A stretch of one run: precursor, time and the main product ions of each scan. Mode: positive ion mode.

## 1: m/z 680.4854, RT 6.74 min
184.8883 (14), 190.8185 (15), 255.1666 (15), 307.1058 (14), 309.0381 (17), 313.0994 (15), 383.1403 (64), 384.1442 (17), 420.9761 (15), 439.1939 (56), 440.2013 (51), 495.2662 (100), 496.2672 (54), 497.2632 (19), 497.3158 (16), 551.3268 (85), 552.3333 (55), 567.3424 (14), 607.3834 (33), 608.3892 (21), 619.0471 (16), 622.8858 (14), 663.4409 (20), 664.4595 (29), 665.4966 (16), 672.2629 (15), 678.4496 (21), 680.4868 (16)

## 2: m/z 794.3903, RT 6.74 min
130.1601 (9), 219.1690 (10), 290.0808 (9), 337.0772 (8), 363.1408 (11), 368.3553 (9), 369.0968 (10), 393.3460 (9), 428.8077 (13), 455.2800 (8), 464.1860 (9), 496.2645 (10), 527.1320 (9), 570.4423 (10), 574.1894 (11), 589.2766 (14), 682.3945 (13), 682.9353 (9), 685.4613 (19), 687.4469 (8), 698.4648 (10), 739.3589 (9), 742.6095 (9), 746.4762 (8), 749.3773 (14), 755.3332 (8), 792.3528 (12), 794.3802 (100)

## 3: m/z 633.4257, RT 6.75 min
226.9297 (78), 266.1132 (47), 288.0809 (22), 290.1012 (66), 312.8389 (55), 347.9020 (36), 376.3048 (76), 381.8772 (76), 423.1841 (86), 460.3263 (60), 495.3073 (71), 501.1090 (38), 554.3572 (100), 560.8475 (60), 572.4929 (57), 587.4035 (66), 588.9384 (48), 589.4264 (52), 611.3807 (67)

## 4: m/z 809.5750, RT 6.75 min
147.0969 (86), 148.0859 (63), 148.1173 (71), 236.1112 (100), 273.1789 (53), 278.9825 (56), 367.6910 (63), 402.2935 (86), 465.7825 (53), 482.3048 (79), 483.3544 (55), 541.0732 (55), 548.7949 (79), 607.2195 (84), 650.2819 (69), 663.2831 (61), 664.3189 (58), 665.3245 (61), 666.2800 (56), 666.3210 (53), 721.5278 (65), 742.2462 (53), 748.3860 (69), 754.5129 (61), 765.3961 (61), 766.3787 (74), 783.4093 (56), 784.3901 (76)

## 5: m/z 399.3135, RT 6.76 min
145.0189 (66), 146.9619 (51), 147.1188 (59), 153.0138 (53), 169.1188 (63), 173.0706 (44), 203.1497 (60), 216.0161 (46), 224.0131 (66), 246.9865 (23), 253.1076 (57), 255.1191 (41), 257.8731 (47), 264.0396 (61), 264.2563 (50), 271.0975 (64), 274.8659 (56), 276.9056 (43), 277.1407 (74), 302.1426 (31), 329.1695 (44), 342.0137 (40), 352.6888 (100), 354.2979 (63), 359.7054 (59), 393.9900 (39), 396.3559 (57), 397.2241 (37)

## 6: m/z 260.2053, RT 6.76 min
48.0619 (19), 73.0661 (20), 131.0746 (18), 145.0572 (13), 158.0924 (12), 192.8640 (7), 199.0826 (15), 203.1327 (12), 203.8624 (18), 204.1353 (8), 206.8285 (18), 213.0776 (10), 214.1218 (15), 226.1451 (14), 228.1428 (16), 229.1496 (22), 230.1563 (26), 233.1056 (6), 235.1246 (6), 244.1702 (100), 244.3008 (5), 245.1741 (55), 246.1770 (13), 248.0950 (8), 249.0552 (8), 249.1746 (3), 252.2471 (6)

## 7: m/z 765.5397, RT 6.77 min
184.8993 (13), 203.1412 (11), 285.1900 (11), 288.9229 (11), 346.7894 (11), 365.2680 (17), 376.7724 (16), 383.1464 (15), 409.2777 (13), 429.2574 (14), 459.8484 (15), 505.3240 (18), 517.7023 (10), 525.8354 (13), 556.3510 (11), 564.6959 (13), 570.9942 (11), 575.9749 (11), 670.3812 (13), 685.0178 (11), 685.4304 (86), 686.4308 (35), 686.5293 (12), 687.4384 (12), 688.4445 (13), 763.4592 (12), 764.0175 (12), 765.5357 (100)

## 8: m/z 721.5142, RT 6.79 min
146.9860 (8), 193.0824 (9), 307.0960 (10), 359.7205 (9), 368.3670 (10), 374.2934 (8), 389.1732 (9), 439.2037 (15), 440.1962 (8), 441.2061 (8), 459.3705 (8), 495.2633 (23), 522.5545 (9), 551.3147 (18), 552.3199 (11), 568.7183 (9), 572.7217 (9), 582.4315 (8), 607.3892 (17), 619.6517 (9), 630.3187 (9), 638.2339 (9), 651.7192 (10), 663.4453 (11), 664.4578 (8), 685.0802 (8), 685.4388 (100), 719.5728 (10)

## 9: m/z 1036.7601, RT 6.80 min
151.0824 (14), 257.9274 (8), 269.1054 (11), 282.9425 (7), 293.3579 (13), 329.7004 (10), 343.3806 (9), 356.3499 (7), 369.3570 (9), 370.3369 (8), 373.1819 (13), 373.2168 (10), 374.3020 (100), 375.2241 (10), 375.2531 (9), 375.2985 (11), 377.2515 (19), 379.3264 (8), 440.3126 (8), 495.2455 (8), 581.9513 (10), 660.9891 (8), 664.4163 (7), 685.4232 (28), 685.7576 (7), 686.4480 (32), 687.4357 (8), 879.7385 (7)

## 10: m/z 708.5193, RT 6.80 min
93.0779 (36), 201.8978 (30), 257.0236 (30), 315.2020 (23), 327.0856 (31), 328.8336 (25), 364.9105 (26), 422.8364 (23), 439.1997 (38), 440.2036 (27), 447.7904 (23), 459.3534 (22), 462.9435 (25), 495.2648 (100), 496.2631 (23), 497.2754 (28), 525.7487 (25), 549.7607 (23), 551.3342 (53), 552.3387 (71), 583.0994 (24), 607.3802 (51), 607.4700 (29), 608.4025 (36), 666.2905 (24), 666.9534 (26), 669.4641 (29), 682.9304 (29)

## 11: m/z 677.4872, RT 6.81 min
135.0046 (5), 141.9720 (5), 177.1210 (5), 219.1839 (6), 245.7338 (7), 251.0472 (9), 307.1055 (5), 327.0793 (13), 375.8497 (5), 383.1383 (43), 384.1579 (10), 439.2076 (47), 440.2067 (13), 457.2232 (5), 463.3077 (5), 495.2648 (48), 496.2675 (17), 497.2792 (6), 499.3733 (5), 551.3295 (26), 552.3243 (12), 607.3859 (30), 608.3902 (10), 632.5049 (6), 654.4406 (5), 663.4526 (7), 664.4459 (8), 677.4822 (100)

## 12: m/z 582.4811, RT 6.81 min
115.0415 (26), 123.1167 (40), 133.9752 (13), 166.1478 (12), 184.8885 (19), 189.9563 (15), 226.9479 (16), 254.1632 (20), 301.1402 (21), 311.1060 (28), 311.2966 (100), 312.3002 (20), 328.3070 (13), 368.3499 (37), 369.3484 (18), 373.3535 (14), 393.3029 (21), 393.8557 (13), 394.3585 (43), 419.2305 (20), 435.2989 (12), 473.3258 (17), 475.2025 (22), 485.3959 (14), 564.5257 (20), 565.3157 (18), 579.3712 (24), 582.4845 (15)

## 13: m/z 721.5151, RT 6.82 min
143.0888 (5), 212.0127 (6), 251.0537 (8), 277.1375 (8), 278.8996 (5), 350.8784 (6), 361.3683 (6), 371.9666 (5), 372.3006 (7), 384.1522 (5), 414.8612 (5), 440.2167 (5), 456.1344 (9), 495.2668 (10), 496.2676 (9), 551.3195 (9), 554.3015 (6), 607.3707 (5), 607.4000 (11), 664.4426 (5), 682.9358 (9), 683.4872 (7), 683.9348 (7), 684.7574 (7), 685.4335 (100), 686.4494 (6), 686.5971 (6), 702.8749 (6)

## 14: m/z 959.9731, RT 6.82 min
146.9233 (32), 179.1158 (25), 226.9560 (24), 235.1429 (23), 288.8451 (30), 295.1093 (23), 297.0762 (30), 297.2498 (27), 298.2495 (25), 299.1511 (25), 299.2114 (51), 300.2224 (32), 301.1317 (65), 367.8020 (23), 439.9370 (24), 450.8196 (27), 474.9553 (23), 480.1571 (29), 519.7649 (35), 546.6248 (33), 559.7455 (32), 561.9137 (22), 609.4830 (31), 685.4339 (100), 686.4381 (78), 687.4407 (46), 690.1271 (25), 790.8924 (31)

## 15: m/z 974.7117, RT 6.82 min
227.0618 (21), 237.9990 (19), 254.1283 (17), 301.9178 (25), 309.1923 (18), 311.2585 (67), 312.1706 (18), 312.2198 (19), 312.2657 (29), 313.1856 (41), 313.2306 (22), 313.2722 (18), 314.1778 (22), 314.2047 (23), 314.2488 (17), 315.1488 (18), 315.1671 (18), 322.8699 (20), 385.1788 (24), 455.3781 (20), 461.8224 (19), 514.1266 (18), 627.5642 (17), 685.4365 (100), 686.4416 (46), 687.4352 (28), 779.7709 (18), 929.5935 (26)

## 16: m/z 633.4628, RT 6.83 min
106.0614 (74), 162.9388 (53), 163.1065 (52), 179.1133 (87), 226.9541 (52), 241.0177 (58), 244.9827 (66), 279.0095 (77), 288.9231 (56), 289.1735 (87), 363.8091 (52), 388.2632 (56), 409.2821 (52), 412.1378 (50), 426.8242 (100), 441.9768 (53), 454.6906 (66), 478.7585 (65), 502.3446 (63), 502.5142 (71), 536.6111 (79), 540.3613 (71), 545.3416 (63), 545.8669 (53), 582.5954 (69), 595.6236 (82), 595.7304 (84), 631.4197 (82)

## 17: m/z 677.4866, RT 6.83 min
151.1045 (7), 156.9509 (8), 200.9574 (6), 307.1043 (7), 312.7267 (6), 327.0702 (10), 329.2528 (7), 338.2846 (7), 383.1398 (17), 426.7337 (7), 439.1153 (7), 439.2040 (22), 440.2027 (14), 484.7344 (7), 495.2651 (53), 496.2688 (20), 531.6526 (6), 551.3273 (23), 552.3331 (13), 566.2250 (7), 576.6920 (8), 607.3912 (22), 607.4472 (11), 608.3934 (21), 632.4603 (6), 663.4477 (11), 664.4456 (8), 677.4800 (100)

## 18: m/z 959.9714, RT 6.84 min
184.8805 (15), 236.9993 (16), 250.1528 (22), 283.1906 (19), 295.1882 (19), 296.2218 (22), 297.0776 (18), 297.2406 (17), 298.1764 (16), 299.1849 (16), 300.2052 (18), 300.2362 (21), 325.2133 (23), 362.9290 (18), 418.8845 (20), 422.2272 (16), 450.3088 (16), 460.9164 (16), 531.7031 (18), 548.8284 (21), 617.3359 (16), 650.6127 (19), 683.4514 (23), 685.4349 (100), 686.4378 (39), 687.4114 (22), 736.4028 (16), 957.6003 (22)

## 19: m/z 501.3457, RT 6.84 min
96.0429 (37), 106.0409 (36), 157.0806 (42), 175.1375 (42), 205.1918 (24), 220.8994 (37), 247.2119 (45), 259.8266 (21), 271.7437 (28), 277.0946 (39), 277.1443 (42), 306.8487 (37), 308.9091 (39), 317.0353 (45), 330.3009 (65), 333.9425 (46), 341.3628 (45), 346.1599 (32), 355.2241 (46), 369.1853 (39), 380.1917 (38), 403.2367 (26), 417.6755 (47), 443.2036 (28), 455.3402 (38), 464.1867 (37), 494.9006 (21), 499.3604 (100)

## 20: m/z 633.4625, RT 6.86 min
130.9995 (5), 138.8802 (5), 146.1091 (6), 158.9621 (7), 185.0645 (5), 185.8858 (6), 205.0835 (7), 226.9481 (8), 234.1736 (5), 266.1428 (6), 283.2643 (7), 326.7980 (6), 369.8165 (7), 372.0206 (5), 375.2637 (5), 376.7148 (5), 431.2558 (5), 437.2322 (11), 438.2191 (7), 438.3816 (5), 460.1519 (6), 572.1700 (6), 576.2811 (6), 589.3065 (8), 611.0814 (5), 618.0185 (6), 631.4097 (5), 633.4552 (100)

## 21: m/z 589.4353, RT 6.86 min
73.0253 (100), 124.1128 (92), 250.1874 (67), 279.0959 (59), 286.8396 (86), 309.1960 (71), 313.1809 (51), 319.3181 (71), 345.6824 (51), 347.7911 (63), 358.1786 (51), 358.3029 (76), 370.1879 (90), 374.2466 (78), 380.9799 (55), 393.2440 (88), 398.7412 (71), 445.2633 (67), 488.8358 (65), 495.0556 (65), 504.3763 (78), 532.0840 (67), 532.8648 (96), 541.5649 (84), 543.4052 (65), 576.0518 (63), 585.8474 (74), 587.3369 (59)

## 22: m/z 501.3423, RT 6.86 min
133.9016 (17), 158.9294 (22), 158.9646 (24), 191.1736 (27), 218.7894 (20), 230.1827 (31), 250.1906 (23), 263.9169 (7), 285.0424 (24), 286.2062 (24), 294.2213 (24), 311.2678 (13), 316.0863 (16), 326.1795 (12), 336.8663 (22), 339.1930 (20), 387.1190 (32), 399.4330 (13), 431.3137 (20), 453.0243 (29), 456.2580 (39), 472.5168 (27), 481.2396 (18), 498.4890 (27), 499.3604 (29), 499.4315 (6), 501.3357 (100)

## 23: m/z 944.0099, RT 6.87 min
128.9483 (10), 263.1092 (10), 277.1576 (14), 278.1543 (19), 278.2255 (10), 280.2109 (11), 281.1379 (13), 281.3148 (9), 282.2784 (11), 283.1243 (12), 284.3338 (10), 285.1384 (10), 364.7436 (9), 406.7775 (10), 512.0532 (9), 515.7167 (12), 552.2093 (12), 685.4332 (76), 686.4372 (100), 687.4387 (36), 688.4279 (12), 693.5984 (10), 704.4756 (10), 789.7460 (12), 817.3104 (10), 857.6600 (13), 879.1845 (11), 941.6053 (11)

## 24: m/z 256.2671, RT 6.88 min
59.0469 (61), 97.9895 (46), 100.0751 (59), 102.0931 (52), 107.0908 (47), 118.9374 (42), 123.0354 (59), 128.0594 (45), 130.1285 (45), 158.1000 (51), 158.1559 (72), 161.1147 (55), 168.0827 (49), 171.0709 (51), 173.0655 (52), 182.0984 (46), 184.1073 (48), 185.1225 (100), 185.9265 (42), 186.1926 (93), 196.1060 (43), 197.1302 (69), 198.1291 (55), 202.1017 (52), 203.0932 (48), 211.8767 (66), 213.1097 (57), 233.8021 (57)

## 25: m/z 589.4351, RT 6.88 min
129.9878 (7), 187.1089 (7), 209.0385 (10), 228.1399 (5), 239.8080 (5), 261.2594 (5), 301.1335 (4), 321.8410 (5), 322.7772 (5), 337.1069 (7), 349.1881 (4), 369.9849 (5), 383.8287 (6), 389.9278 (6), 393.2072 (9), 480.2882 (6), 487.9472 (4), 492.0268 (8), 495.2548 (7), 504.0769 (4), 536.7909 (4), 546.2576 (6), 563.1650 (5), 566.2392 (7), 573.3464 (4), 581.6110 (6), 587.3030 (8), 589.4294 (100)

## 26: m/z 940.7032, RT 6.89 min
203.1698 (5), 226.9570 (6), 275.1697 (7), 275.2754 (7), 276.2636 (6), 280.0577 (7), 281.1946 (5), 282.1466 (7), 285.1835 (7), 301.1957 (7), 389.2010 (7), 410.3175 (6), 430.0993 (6), 460.2842 (8), 463.7065 (7), 486.2166 (6), 623.0605 (7), 659.1234 (7), 680.2136 (5), 683.4409 (5), 684.5236 (5), 685.4327 (100), 685.6592 (7), 686.4329 (66), 687.4500 (24), 688.4393 (9), 727.4649 (6), 909.0048 (6)

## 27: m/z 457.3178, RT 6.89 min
137.9693 (16), 155.0270 (19), 184.0209 (14), 193.1573 (6), 206.0880 (20), 223.0997 (29), 243.1234 (18), 268.1792 (24), 294.1052 (35), 305.2644 (23), 309.2660 (17), 312.2130 (19), 327.0571 (27), 327.2119 (20), 344.2370 (23), 359.2151 (15), 409.2982 (24), 445.7253 (26), 457.3114 (100)

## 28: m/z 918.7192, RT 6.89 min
254.1126 (27), 256.2097 (62), 258.1828 (29), 261.1404 (31), 319.9443 (26), 321.9435 (31), 339.9412 (30), 439.2023 (40), 454.9410 (38), 495.2637 (81), 497.2704 (30), 551.3256 (44), 552.3460 (49), 553.3088 (36), 565.9720 (42), 566.9445 (33), 607.3868 (83), 663.4470 (41), 676.0080 (44), 677.9778 (85), 678.9858 (37), 685.4371 (55), 686.4303 (44), 789.9905 (100), 790.9808 (51), 808.0187 (30), 828.2371 (27), 858.9427 (33)

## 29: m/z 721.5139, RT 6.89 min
230.1223 (5), 313.1703 (5), 324.1338 (6), 328.0873 (6), 361.8226 (7), 370.8161 (5), 383.1289 (5), 387.2364 (7), 427.7827 (5), 439.2007 (13), 482.1350 (6), 486.7346 (6), 495.2657 (15), 496.2628 (8), 551.3271 (16), 551.3958 (5), 553.5523 (7), 561.1830 (5), 593.6434 (5), 607.3554 (8), 607.3954 (8), 655.1234 (5), 663.4457 (8), 681.3041 (5), 683.0195 (5), 685.4352 (100), 703.4539 (5), 721.5074 (16)

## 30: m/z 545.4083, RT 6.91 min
121.0674 (97), 146.1042 (67), 169.9845 (67), 177.1343 (60), 180.0414 (59), 205.1033 (53), 216.0981 (98), 225.0271 (55), 237.1462 (72), 247.2056 (53), 282.1264 (47), 319.1508 (64), 321.1414 (66), 337.9660 (93), 345.6822 (67), 350.1705 (79), 371.1609 (60), 376.7532 (79), 419.1898 (100), 434.1494 (67), 456.8829 (66), 479.4291 (76), 487.3625 (66), 501.2966 (62), 541.2496 (97), 542.2734 (91), 543.1776 (57), 543.4003 (55)

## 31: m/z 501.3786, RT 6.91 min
134.0950 (8), 155.1880 (13), 157.9923 (9), 229.0456 (8), 237.1279 (7), 254.1061 (6), 280.1241 (6), 284.8541 (8), 305.1565 (5), 307.1554 (8), 315.1774 (11), 331.0535 (8), 336.1099 (7), 336.6903 (8), 359.7810 (6), 369.2195 (8), 382.2471 (7), 386.7351 (8), 399.3850 (8), 423.6555 (8), 455.3527 (8), 467.2531 (7), 470.8739 (8), 472.7069 (6), 473.2912 (7), 492.3003 (8), 498.8754 (7), 501.3768 (100)

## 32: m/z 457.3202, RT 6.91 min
146.0345 (100), 156.9908 (77), 159.8515 (65), 161.1298 (98), 169.0697 (50), 216.0922 (31), 223.0312 (46), 278.9927 (60), 289.0820 (67), 302.0804 (56), 304.1873 (65), 314.2030 (27), 323.3744 (50), 331.8108 (50), 394.2153 (23), 423.7047 (19), 435.0000 (69)

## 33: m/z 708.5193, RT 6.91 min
158.9670 (27), 176.8192 (28), 219.1767 (31), 232.0767 (30), 252.0512 (36), 327.0802 (45), 353.2647 (35), 369.8584 (29), 375.2206 (28), 381.1817 (25), 383.1447 (47), 439.2059 (68), 440.2067 (27), 494.7409 (33), 495.2618 (51), 550.9890 (28), 551.3276 (100), 552.3334 (71), 576.8351 (29), 601.3687 (25), 607.3873 (59), 609.3960 (28), 620.4250 (39), 663.4569 (27), 664.4654 (41), 666.7122 (29), 670.4741 (26), 708.5164 (27)

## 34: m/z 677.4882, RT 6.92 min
172.8953 (9), 237.1279 (10), 251.0443 (8), 271.1795 (8), 307.0020 (9), 307.1100 (8), 327.0823 (9), 328.0783 (16), 353.4144 (10), 383.1377 (19), 384.1441 (10), 439.2053 (51), 440.1851 (14), 440.2101 (10), 450.8155 (8), 484.2873 (9), 487.9646 (8), 495.2628 (100), 496.2704 (22), 551.3292 (58), 552.3339 (25), 607.3854 (37), 607.5439 (8), 608.4003 (28), 608.4877 (10), 608.9526 (9), 664.4443 (9), 674.3345 (9)

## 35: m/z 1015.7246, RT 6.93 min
315.9482 (4), 336.3544 (5), 351.2178 (4), 351.2589 (4), 352.1659 (7), 353.1937 (4), 355.1902 (4), 355.2711 (5), 358.2387 (5), 382.0215 (4), 419.1409 (6), 423.7538 (4), 524.8275 (4), 558.6303 (5), 596.7410 (5), 598.7360 (5), 646.2893 (5), 652.0245 (5), 684.1380 (6), 685.4326 (100), 685.9508 (5), 685.9941 (4), 686.4384 (46), 686.5869 (4), 687.1033 (4), 687.4352 (15), 689.9104 (4), 870.0726 (4)

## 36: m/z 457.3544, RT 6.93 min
139.0886 (9), 141.1409 (8), 146.0177 (9), 147.0754 (8), 165.1667 (7), 193.1931 (7), 196.8927 (6), 213.1038 (10), 245.2381 (7), 261.1402 (11), 295.2017 (9), 296.0538 (8), 297.6930 (7), 302.0770 (6), 313.2089 (8), 331.2238 (11), 352.8160 (8), 364.2570 (6), 373.1921 (7), 380.1643 (8), 383.2517 (7), 386.7938 (7), 390.2932 (7), 439.4238 (7), 450.7733 (6), 454.3382 (7), 455.4122 (7), 457.3486 (100)

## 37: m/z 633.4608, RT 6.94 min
155.0715 (8), 230.9502 (8), 245.0760 (11), 249.2532 (8), 273.7716 (6), 283.1268 (7), 295.0786 (7), 296.1840 (8), 303.2092 (11), 304.1977 (6), 307.1462 (9), 309.2589 (7), 326.1937 (8), 329.1985 (10), 359.7961 (6), 387.2793 (5), 391.8321 (5), 450.8451 (6), 457.7171 (7), 461.8824 (7), 479.1024 (6), 494.4754 (8), 516.3177 (7), 516.8380 (10), 566.8596 (7), 600.8905 (9), 631.0143 (7), 633.4526 (100)

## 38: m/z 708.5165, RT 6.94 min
280.7074 (17), 313.9385 (20), 327.0689 (17), 337.1068 (19), 361.1943 (18), 364.6522 (17), 376.3091 (17), 383.1416 (28), 383.1560 (19), 418.2694 (18), 439.2057 (25), 440.2065 (36), 441.2071 (18), 447.4075 (18), 454.9663 (18), 495.2659 (100), 496.2756 (18), 542.2967 (23), 551.3303 (60), 552.3460 (21), 607.3917 (43), 608.3751 (28), 663.4501 (23), 665.4230 (17), 681.0285 (17), 687.4564 (17), 705.4767 (17), 706.4566 (17)

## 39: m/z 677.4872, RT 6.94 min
178.1211 (11), 197.2168 (13), 307.1191 (18), 327.0768 (23), 344.9278 (11), 364.1849 (10), 371.1495 (15), 383.1390 (25), 388.2317 (10), 391.2256 (13), 420.2133 (17), 439.1972 (67), 440.2021 (12), 440.2090 (12), 453.7233 (11), 481.8508 (11), 495.2656 (94), 496.2644 (41), 516.3358 (11), 549.7050 (15), 551.3276 (100), 552.3322 (21), 607.3922 (55), 608.3936 (24), 609.3849 (10), 609.4193 (15), 622.7126 (10), 677.4781 (20)

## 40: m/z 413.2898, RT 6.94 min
45.9929 (32), 119.0958 (46), 121.1046 (38), 123.1192 (25), 147.1127 (80), 148.1151 (40), 172.0406 (45), 189.0851 (29), 194.1071 (27), 216.1215 (47), 217.1145 (34), 249.0678 (39), 251.0176 (100), 269.0338 (50), 273.7156 (46), 283.1302 (47), 289.1294 (26), 305.0442 (49), 305.0566 (34), 305.0710 (58), 306.0507 (35), 311.0745 (60), 314.6900 (58), 331.2274 (48), 339.9410 (52), 355.0664 (38), 401.1371 (36), 410.8295 (42)

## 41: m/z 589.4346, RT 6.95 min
117.0824 (100), 135.0371 (49), 147.0852 (58), 175.1297 (75), 203.8968 (58), 210.1219 (55), 240.0702 (62), 261.8969 (51), 319.7523 (81), 326.7370 (43), 345.1721 (60), 375.3063 (57), 377.7509 (49), 383.2131 (68), 383.3651 (66), 445.2719 (64), 449.0513 (57), 490.3465 (58), 503.2017 (58), 511.2566 (47), 521.2231 (64), 542.3806 (55), 543.2014 (74), 544.3430 (83), 557.4977 (49), 567.2724 (53), 586.7778 (62), 587.1153 (70)

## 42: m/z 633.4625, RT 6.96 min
216.9857 (78), 247.1463 (59), 275.1567 (100), 279.8214 (47), 297.1715 (58), 300.8781 (54), 301.1302 (51), 361.2249 (53), 414.1729 (34), 444.2981 (46), 453.7365 (71), 480.1969 (56), 484.2484 (46), 498.1382 (47), 507.3265 (49), 522.7418 (59), 537.7092 (56), 537.9308 (49), 545.2675 (64), 577.3998 (63), 606.1129 (59), 609.7098 (47), 612.0316 (42), 613.6033 (42), 624.1494 (54), 625.8560 (42), 630.8950 (86), 631.4350 (54)

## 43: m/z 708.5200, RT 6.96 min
147.1214 (20), 171.1283 (28), 213.0808 (20), 233.0725 (25), 249.0838 (22), 327.0666 (26), 364.1662 (31), 376.3133 (23), 390.4627 (23), 393.1534 (25), 396.3168 (24), 421.1770 (24), 437.3032 (34), 439.2003 (100), 439.2448 (23), 440.2011 (21), 451.0103 (32), 495.2625 (58), 496.2604 (35), 497.2458 (25), 551.3243 (68), 552.3306 (45), 553.3138 (33), 607.3864 (26), 663.4074 (23), 663.4539 (51), 665.4800 (29), 687.4709 (43)

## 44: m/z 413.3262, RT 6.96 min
105.0717 (65), 109.1001 (60), 121.9275 (61), 131.0748 (82), 132.0724 (67), 132.0884 (68), 133.0647 (95), 133.9823 (74), 147.1157 (100), 148.1249 (77), 151.0899 (65), 156.8862 (82), 186.0922 (51), 252.0199 (54), 269.0242 (79), 287.0218 (58), 305.0456 (53), 307.0371 (54), 307.0929 (60), 311.0727 (63), 315.0894 (61), 342.1908 (72), 360.9942 (53), 361.1242 (68), 369.8779 (70), 374.1543 (60), 403.0411 (63), 411.3020 (53)

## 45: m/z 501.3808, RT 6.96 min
90.1049 (13), 115.0519 (17), 141.0654 (19), 143.0151 (19), 148.0087 (18), 161.0997 (27), 200.1711 (29), 231.1379 (11), 236.9320 (18), 275.2062 (20), 280.9778 (9), 324.1232 (15), 339.2262 (15), 352.2409 (23), 355.2205 (6), 361.2022 (16), 391.7419 (7), 408.2160 (19), 418.1355 (11), 423.3078 (21), 455.3489 (18), 456.1349 (18), 465.1994 (10), 469.6616 (9), 498.3470 (18), 499.6853 (12), 501.3805 (100)

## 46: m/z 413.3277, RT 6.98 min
97.0913 (11), 109.0668 (14), 114.9537 (10), 118.0751 (17), 149.1294 (18), 190.9095 (15), 194.9539 (4), 206.0480 (10), 230.9715 (14), 243.0893 (10), 250.9999 (12), 269.0274 (16), 272.0226 (14), 273.0971 (12), 282.0698 (13), 287.0273 (6), 300.1466 (10), 305.0338 (21), 350.1782 (6), 351.0465 (3), 355.1979 (5), 357.7758 (6), 363.0845 (17), 371.2379 (10), 386.1642 (13), 392.1870 (14), 398.4393 (10), 413.3282 (100)

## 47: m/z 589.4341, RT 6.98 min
91.0595 (9), 184.8914 (9), 213.1098 (9), 220.0454 (12), 227.0950 (6), 262.1126 (11), 301.2199 (9), 309.2101 (11), 333.1465 (8), 333.3137 (11), 334.0990 (6), 357.1661 (6), 358.7740 (7), 369.7018 (9), 428.8497 (8), 432.0085 (8), 447.8205 (8), 503.3489 (8), 534.1659 (11), 540.8658 (7), 546.0205 (12), 547.3840 (8), 578.0121 (6), 582.3170 (8), 586.4672 (9), 586.8740 (8), 587.4199 (9), 589.4294 (100)

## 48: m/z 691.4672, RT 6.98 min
175.0427 (10), 180.9774 (8), 185.9890 (7), 269.8278 (9), 306.9046 (10), 360.7068 (8), 427.2026 (8), 427.9969 (10), 439.1988 (18), 456.2496 (10), 464.2983 (12), 493.9536 (8), 494.4802 (7), 495.2727 (9), 526.5710 (9), 537.2430 (9), 551.3514 (13), 554.2739 (9), 609.7637 (11), 624.4078 (9), 628.3878 (11), 645.4855 (7), 646.4315 (9), 687.4382 (16), 688.4429 (37), 689.4504 (14), 689.5293 (8), 691.4610 (100)

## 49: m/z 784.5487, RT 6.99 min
93.0973 (53), 107.0746 (44), 111.0839 (37), 122.0981 (100), 123.0928 (77), 124.0907 (42), 146.1140 (44), 256.1886 (51), 280.1643 (53), 318.1349 (32), 320.7816 (38), 359.6567 (42), 383.1477 (39), 439.2002 (45), 495.2624 (56), 515.8027 (40), 590.1669 (39), 607.2991 (60), 608.3394 (44), 663.4432 (39), 685.4028 (57), 685.4505 (82), 686.4778 (35), 748.6760 (56), 763.4517 (34), 780.9727 (52), 781.5011 (38), 781.5400 (40)

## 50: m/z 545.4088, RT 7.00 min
105.0716 (27), 105.0961 (38), 107.0887 (49), 117.0888 (38), 119.0860 (100), 133.0990 (39), 159.0825 (43), 174.8978 (38), 185.8858 (34), 209.0758 (31), 243.1047 (24), 246.0835 (38), 259.9388 (24), 263.1414 (31), 285.0860 (32), 356.2525 (32), 372.9500 (32), 377.0971 (36), 377.1938 (34), 398.2444 (34), 453.7149 (31), 458.9443 (22), 460.7496 (34), 485.3260 (25), 498.2711 (26), 501.2343 (28), 520.2552 (38), 521.2545 (25)

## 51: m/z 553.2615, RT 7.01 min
135.1111 (70), 161.0920 (100), 184.8858 (48), 189.1453 (76), 225.0480 (89), 266.1849 (78), 291.0345 (98), 297.0992 (61), 331.1803 (74), 347.9803 (63), 370.2988 (96), 383.4583 (56), 401.1570 (44), 404.1883 (54), 406.1714 (52), 420.1967 (78), 462.9866 (61), 464.7441 (94), 480.3186 (48), 481.4315 (74), 507.2947 (59), 523.4014 (57), 524.2122 (96), 547.0997 (56), 550.3025 (93), 551.3522 (78), 551.4423 (76)

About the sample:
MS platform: maXis
Sample: dose: 10 µM; run type: standard; extract: methanol
Data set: NIH Pharmacologically Active Library
Repository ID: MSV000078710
